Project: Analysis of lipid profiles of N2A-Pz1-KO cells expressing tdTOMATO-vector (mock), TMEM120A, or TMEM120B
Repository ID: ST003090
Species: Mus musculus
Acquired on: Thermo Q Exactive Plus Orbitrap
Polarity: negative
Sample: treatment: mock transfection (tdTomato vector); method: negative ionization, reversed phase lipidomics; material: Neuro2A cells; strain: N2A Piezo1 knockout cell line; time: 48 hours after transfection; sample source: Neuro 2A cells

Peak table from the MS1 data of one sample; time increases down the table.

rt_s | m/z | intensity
807 | 900.6362 | 9.3e4
807 | 241.0197 | 6.7e4
807 | 318.9046 | 5.7e4
807 | 849.3179 | 5.3e4
807 | 822.6243 | 5.2e4
807 | 428.8736 | 2.6e5
807 | 583.5136 | 1.8e5
807 | 787.5780 | 1.8e5
807 | 829.5975 | 1.6e5
807 | 717.5175 | 1.3e5
807 | 812.5856 | 1.3e5
807 | 736.5595 | 7.5e4
807 | 315.2539 | 5.4e4
807 | 658.4088 | 4.6e4
808 | 509.3377 | 2.9e5
808 | 792.5349 | 2.9e5
808 | 585.4847 | 2.7e5
808 | 903.5992 | 1.9e5
808 | 797.6063 | 1.8e5
808 | 823.5709 | 1.5e5
808 | 426.8766 | 1.4e5
808 | 833.5735 | 1.2e5
808 | 1136.7258 | 9.8e4
808 | 534.3631 | 8.7e4
808 | 567.8578 | 8.3e4
808 | 878.6160 | 7.9e4
808 | 221.0232 | 7.7e4
808 | 839.6248 | 6.6e4
808 | 397.3686 | 6.6e4
808 | 796.5132 | 2.3e5
808 | 537.3600 | 1.8e5
808 | 508.3417 | 1.8e5
808 | 855.2474 | 1.5e5
808 | 886.5819 | 1.4e5
808 | 580.8657 | 1.2e5
808 | 262.0380 | 1.2e5
808 | 305.0230 | 1.1e5
808 | 756.4592 | 1.1e5
808 | 742.5399 | 1.0e5
808 | 750.5117 | 9.0e4
